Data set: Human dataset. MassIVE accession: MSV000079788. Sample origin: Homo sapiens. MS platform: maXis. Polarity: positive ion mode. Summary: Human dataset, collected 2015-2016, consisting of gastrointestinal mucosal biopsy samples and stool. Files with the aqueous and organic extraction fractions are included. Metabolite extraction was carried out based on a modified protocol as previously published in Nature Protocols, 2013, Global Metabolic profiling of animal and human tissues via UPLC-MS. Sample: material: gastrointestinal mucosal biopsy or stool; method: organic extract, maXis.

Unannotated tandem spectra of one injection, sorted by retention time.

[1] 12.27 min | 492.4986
m/z 65.000=4 95.088=5 109.105=5 110.110=5 123.120=5 125.004=5 224.248=18 235.994=7 236.247=100 237.253=20 250.267=6 251.260=5 252.281=14 253.283=8 254.256=18 255.195=6 255.257=8 264.281=86 265.282=23 282.291=20 283.299=5 474.493=5

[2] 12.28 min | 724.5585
m/z 119.090=5 121.105=5 129.060=7 131.090=6 133.106=7 147.123=5 184.081=39 185.083=7 201.173=4 203.188=10 266.294=11 269.237=6 279.280=11 287.249=5 330.293=4 361.289=100 362.292=21 364.277=23 438.316=4 583.532=10 584.535=4

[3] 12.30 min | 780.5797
m/z 146.987=43 184.080=100 185.083=5 575.523=11 576.527=4 597.506=26 598.509=10 721.502=18 722.507=9 780.579=25

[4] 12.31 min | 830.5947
m/z 119.089=9 123.119=5 146.986=81 147.117=5 184.080=100 185.087=6 203.184=5 265.265=10 339.301=14 467.269=6 489.249=9 625.543=20 626.549=10 647.524=91 648.527=52 649.522=10 758.597=5 771.518=52 772.521=31 773.519=9 829.081=5 830.597=71

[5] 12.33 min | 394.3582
m/z 130.030=1 134.100=14 135.103=3 230.958=1 240.205=1 322.262=2 323.270=4 324.275=2 394.358=100

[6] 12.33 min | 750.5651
m/z 109.103=9 117.072=6 119.089=7 121.104=8 131.089=6 145.105=8 147.119=5 164.013=6 184.079=39 266.292=9 279.275=20 280.282=6 361.285=6 364.270=29 365.274=9 385.286=23 386.290=6 387.300=100 388.303=36 389.305=5 438.308=6 609.542=13

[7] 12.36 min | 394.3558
m/z 133.091=2 134.099=21 135.106=3 140.987=2 159.013=2 167.038=2 175.005=2 180.074=2 183.072=2 184.078=4 185.046=2 185.089=2 185.146=2 209.085=2 239.074=2 272.993=2 322.264=4 323.265=2 324.275=2 362.879=2 373.067=3 394.356=100

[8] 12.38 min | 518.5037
m/z 250.259=17 251.262=5 262.257=100 262.307=7 263.263=34 264.281=4 280.269=18

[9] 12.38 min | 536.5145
m/z 250.257=11 262.259=100 263.261=19 280.269=16

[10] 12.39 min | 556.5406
m/z 106.051=22 143.090=19 231.793=23 239.243=19 256.267=36 264.276=64 265.257=41 270.282=22 282.284=100 283.290=30 283.329=19 300.297=75 300.345=19 301.308=32 318.311=33 332.847=20 490.389=18 502.494=33 520.526=37 538.531=80 539.539=37 540.537=26

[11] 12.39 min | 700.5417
m/z 111.117=8 137.135=6 184.075=22 185.082=5 263.242=14 265.258=7 266.288=6 279.274=19 280.275=7 308.302=6 311.264=11 312.270=6 313.281=12 337.281=100 338.283=32 339.296=30 364.270=30 390.291=6 559.518=7 560.520=6 561.535=5 563.529=5

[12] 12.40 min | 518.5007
m/z 184.072=4 250.257=10 262.256=100 263.260=21 264.271=10 265.271=5 280.268=11 280.307=5 489.497=4 500.491=4

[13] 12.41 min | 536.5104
m/z 250.256=10 262.257=100 263.260=18 264.271=7 280.268=16

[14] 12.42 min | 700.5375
m/z 95.084=4 111.118=7 121.103=8 135.119=4 155.011=5 163.149=5 184.078=10 263.241=8 266.286=7 279.273=21 306.280=5 311.263=8 313.275=12 337.277=100 338.280=29 339.292=21 340.295=5 364.265=22 365.267=5 559.517=9 560.520=6 561.528=5

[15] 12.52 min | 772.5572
m/z 119.092=7 120.970=8 135.121=7 146.003=6 146.988=13 164.014=13 184.080=100 185.084=22 186.082=12 337.289=5 385.288=12 386.296=8 387.305=25 390.290=8 627.559=5 628.561=12 629.564=5 631.527=8 729.511=11 730.517=10 769.604=6 772.554=19

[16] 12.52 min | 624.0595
m/z 393.986=4 476.014=4 478.008=5 540.028=14 558.037=5 622.055=100

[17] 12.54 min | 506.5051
m/z 93.073=13 105.033=10 116.847=8 135.120=8 151.147=9 184.079=8 226.218=11 238.259=15 250.258=100 251.261=21 252.284=10 254.258=9 264.275=51 265.269=9 268.271=34 269.217=10 269.270=8 282.278=15 365.269=8 383.277=11 441.243=10 471.434=9

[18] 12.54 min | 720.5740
m/z 184.078=100 185.080=11 361.281=17 364.271=4 720.569=4

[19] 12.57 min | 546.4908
m/z 91.053=4 109.107=5 124.121=4 149.126=4 179.049=5 184.071=3 264.271=3 269.017=6 321.140=4 332.238=4 337.173=5 403.242=4 417.366=5 420.242=4 422.486=7 494.011=4 501.444=4 503.231=4 533.560=4 544.387=4 544.492=3 546.490=100

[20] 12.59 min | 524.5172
m/z 238.259=9 250.260=100 251.263=18 264.276=14 268.271=12

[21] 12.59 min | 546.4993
m/z 107.090=8 131.079=7 155.157=6 177.124=11 184.075=10 210.191=7 247.242=7 250.255=6 287.957=6 329.186=7 331.223=7 351.192=8 354.208=6 433.428=9 439.458=6 446.419=7 460.318=6 468.354=8 471.163=7 531.524=6 543.399=15 546.499=100

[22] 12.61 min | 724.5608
m/z 95.089=11 107.089=10 109.105=12 129.063=11 161.141=10 175.155=12 184.081=58 185.140=10 203.189=16 266.298=15 279.280=21 280.285=11 337.289=100 338.290=20 339.304=26 361.291=80 362.294=31 363.306=71 364.279=41 390.298=21 583.533=16 585.549=15

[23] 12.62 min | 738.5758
m/z 105.074=11 109.103=8 121.105=8 123.119=8 129.062=7 146.989=8 169.094=8 184.082=27 203.191=18 269.242=13 280.314=7 287.249=9 293.297=20 294.306=10 330.289=12 361.290=100 362.292=37 363.300=11 378.294=32 434.325=8 597.555=15 601.546=9

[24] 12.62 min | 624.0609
m/z 478.012=7 540.031=14 558.043=6 622.058=100

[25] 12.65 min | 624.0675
m/z 393.993=5 476.019=4 478.016=6 540.036=16 622.064=100

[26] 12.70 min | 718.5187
m/z 109.096=4 184.067=69 239.231=9 247.237=4 265.244=7 308.285=6 339.280=7 577.501=100 578.504=39 579.509=9

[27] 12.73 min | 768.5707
m/z 184.075=100 185.078=8 203.181=5 267.269=4 341.308=16 627.541=29 628.545=17 629.548=4

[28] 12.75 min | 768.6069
m/z 184.086=100 185.088=8 203.193=6 267.286=4 341.327=21 342.331=8 627.574=45 628.579=20 629.582=6

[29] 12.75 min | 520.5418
m/z 95.078=7 107.094=6 111.122=7 139.127=7 169.039=7 183.042=9 185.089=7 199.225=8 215.098=6 216.193=10 251.269=7 252.282=12 262.274=7 264.286=100 265.288=20 266.289=9 270.178=6 282.296=31 283.306=12 345.215=7 347.211=8 400.850=6

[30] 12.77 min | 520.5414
m/z 252.283=8 253.290=4 264.285=100 265.287=19 266.291=6 282.296=19 283.299=6

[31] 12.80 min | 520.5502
m/z 252.286=12 264.288=100 265.291=21 282.299=15

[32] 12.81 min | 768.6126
m/z 125.008=6 184.086=100 185.089=5 267.284=5 330.304=5 341.330=37 342.334=6 395.343=5 627.579=47 627.672=4 628.585=21 629.590=4

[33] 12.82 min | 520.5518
m/z 252.287=11 264.289=100 265.291=21 282.300=14

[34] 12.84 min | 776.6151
m/z 93.079=9 107.093=6 108.095=6 131.093=12 137.149=7 145.181=6 161.141=6 184.085=45 185.090=12 211.162=7 240.212=7 292.321=7 294.337=8 295.338=6 307.320=16 385.301=100 385.392=6 386.306=14 387.312=8 392.319=13 538.302=6 635.581=8

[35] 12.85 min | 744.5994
m/z 111.128=4 184.085=100 185.088=7 603.571=44 604.575=26 605.580=10 742.615=5

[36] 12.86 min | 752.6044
m/z 119.091=9 131.098=11 133.115=11 137.101=10 161.145=15 211.139=9 266.301=11 269.249=11 279.286=13 305.302=12 361.295=37 362.300=35 363.313=42 364.289=13 364.316=19 387.315=16 389.329=100 390.311=21 609.559=13 611.575=10 612.587=18 752.613=9

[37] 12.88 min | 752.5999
m/z 121.104=21 135.122=14 135.140=14 159.124=17 165.145=15 186.097=13 187.158=12 201.189=11 203.187=22 266.302=23 279.281=15 280.292=19 361.294=38 362.058=12 362.301=16 363.310=50 364.281=31 387.305=35 389.326=100 390.293=34 390.328=52 612.575=24

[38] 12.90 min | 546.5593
m/z 102.073=4 102.139=5 163.084=4 250.268=11 252.281=6 253.289=5 262.269=100 262.319=5 263.271=28 264.286=31 264.328=5 265.291=10 280.285=18 281.282=5 282.296=6 283.306=5 290.305=5 314.214=4 319.315=5 460.288=4 543.470=4

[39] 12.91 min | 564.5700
m/z 250.268=11 252.285=7 262.270=100 263.274=19 264.285=54 265.288=11 280.281=18 281.286=5 282.298=11 546.559=6

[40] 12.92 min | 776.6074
m/z 95.091=7 119.090=8 131.098=8 135.126=8 145.111=7 146.995=8 147.127=12 161.112=7 180.056=7 184.083=51 185.086=8 185.157=7 197.154=7 222.134=7 291.222=9 294.329=9 308.334=6 385.296=100 386.299=16 388.371=6 392.319=17 635.579=9

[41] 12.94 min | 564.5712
m/z 236.254=13 250.270=9 252.285=9 253.288=6 262.269=52 263.274=11 264.286=100 265.289=26 280.282=9 282.297=19 283.297=5 546.559=5 562.553=5

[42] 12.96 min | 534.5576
m/z 93.078=5 121.110=7 151.158=5 172.959=6 229.118=6 237.242=11 252.284=8 256.277=8 264.286=100 266.303=8 274.831=6 278.304=17 279.310=8 280.281=62 281.286=12 282.297=12 284.314=15 297.314=7 298.297=12 516.531=6 522.556=12 532.420=8

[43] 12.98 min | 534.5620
m/z 181.141=8 204.092=8 236.095=10 250.279=10 252.285=26 262.266=14 264.287=100 266.298=10 272.868=8 278.304=70 279.251=9 279.313=27 280.243=8 280.282=76 281.284=15 282.227=8 282.298=26 284.323=17 296.315=12 315.210=8 522.569=9 532.431=8

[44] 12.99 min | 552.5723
m/z 256.279=4 264.287=25 265.288=5 266.302=13 278.304=100 279.307=20 282.299=5 296.315=20 297.319=5 534.562=5

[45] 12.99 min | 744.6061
m/z 107.093=16 109.113=13 111.085=9 123.125=9 171.013=10 184.085=98 185.088=19 203.199=10 265.263=17 306.303=16 339.305=10 340.322=10 385.308=9 407.321=9 462.328=10 533.818=11 603.574=100 603.641=10 604.581=32 605.583=27 606.588=10 742.631=16

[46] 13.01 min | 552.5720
m/z 252.285=11 264.286=100 265.290=23 266.301=5 278.302=56 279.308=12 282.298=16 296.314=7 534.554=5

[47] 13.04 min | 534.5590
m/z 250.268=10 252.284=19 253.284=4 264.286=100 265.288=27 278.303=19 279.304=6 280.281=7 282.297=18 283.302=5 296.314=7

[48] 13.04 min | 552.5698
m/z 250.270=8 252.285=11 264.286=100 265.288=18 266.297=5 278.302=26 279.305=5 282.296=18 296.313=4

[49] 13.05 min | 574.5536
m/z 114.099=13 148.080=11 148.131=10 163.152=13 196.145=13 199.157=9 215.150=11 224.118=12 236.155=12 262.261=10 263.192=13 278.305=9 304.044=12 357.198=10 389.240=17 396.369=13 425.121=11 448.336=11 468.363=10 555.291=10 572.082=14 574.552=100

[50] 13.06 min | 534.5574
m/z 83.070=4 96.086=5 131.082=6 160.938=4 184.086=5 250.270=21 252.284=20 253.284=4 264.285=100 265.288=15 266.300=11 267.309=6 268.285=6 273.812=4 278.302=33 280.280=11 282.296=26 282.351=4 285.120=5 389.229=7 420.134=5 534.552=5

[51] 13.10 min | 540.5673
m/z 45.008=9 94.971=8 226.280=7 242.941=9 247.254=9 247.893=7 252.287=15 253.288=14 255.299=7 256.275=12 264.144=9 264.285=100 265.288=27 266.300=19 280.281=7 281.301=7 282.298=27 284.314=21 302.324=9 494.398=7 497.452=11 522.558=18

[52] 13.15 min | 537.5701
m/z 264.287=6 281.313=22 282.298=100 283.302=20 299.325=27 300.328=5 535.357=4

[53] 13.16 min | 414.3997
m/z 151.161=7 159.000=5 161.143=7 176.108=5 187.063=5 193.017=5 246.203=6 254.230=6 256.088=5 257.269=5 260.214=6 281.134=6 296.175=5 325.193=6 325.236=6 325.311=8 328.229=7 398.372=5 399.375=10 412.224=5 412.506=10 414.399=100

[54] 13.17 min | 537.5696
m/z 264.285=8 281.314=17 282.297=100 283.301=15 299.325=19 300.330=4

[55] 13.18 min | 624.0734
m/z 478.018=6 540.039=13 622.070=100

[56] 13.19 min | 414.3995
m/z 107.092=12 117.082=10 121.069=10 151.085=11 157.023=9 164.134=8 169.026=8 171.001=8 191.122=10 213.106=8 240.032=12 300.246=9 313.260=9 331.203=7 335.300=7 342.287=12 352.148=10 365.242=8 371.203=10 378.713=8 395.313=9 414.400=100

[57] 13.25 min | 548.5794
m/z 66.945=6 146.008=6 177.921=5 236.257=13 247.263=5 252.283=22 264.287=100 265.287=13 266.296=6 267.868=5 282.297=28 292.324=5 294.347=6 310.335=7 394.889=6 446.322=6 447.238=5 453.261=5 456.025=6 494.026=5 531.557=6 545.407=6

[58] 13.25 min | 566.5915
m/z 236.254=7 252.287=13 264.288=100 265.291=24 282.300=16 292.320=13 293.326=4

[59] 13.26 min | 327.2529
m/z 98.967=9 124.095=8 126.097=8 126.971=10 136.020=8 148.097=10 156.161=10 162.140=10 163.156=12 166.123=10 175.106=10 186.239=10 190.146=8 192.892=14 215.910=8 243.914=10 245.158=8 257.172=8 261.912=12 284.312=9 325.235=18 327.255=100

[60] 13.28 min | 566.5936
m/z 224.254=4 236.255=17 252.288=13 264.289=100 265.292=29 282.301=20 283.303=6 292.322=13

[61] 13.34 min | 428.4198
m/z 137.110=6 156.103=7 157.026=6 157.100=7 177.175=5 203.138=6 210.125=8 223.996=6 228.899=5 288.219=6 315.196=4 317.271=5 356.355=4 359.247=8 376.189=6 383.138=4 384.353=5 403.223=4 412.303=4 413.393=6 425.492=5 428.422=100

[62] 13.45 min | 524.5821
m/z 133.113=6 227.117=7 256.284=32 257.288=6 266.299=7 268.322=100 269.325=19 271.334=4 286.335=9 295.162=5 308.133=6 343.255=5 422.269=6 439.337=7 440.888=5 481.458=4 506.568=17 507.560=5 508.576=4 511.620=7 521.351=6 524.583=5

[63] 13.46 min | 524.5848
m/z 109.109=7 111.124=7 116.994=7 123.127=8 137.115=7 228.113=8 250.279=8 255.835=7 256.284=22 257.289=17 268.322=100 269.328=21 270.189=7 271.193=8 286.328=8 327.231=7 375.201=8 403.265=7 406.412=9 506.570=24 507.580=12 508.581=7
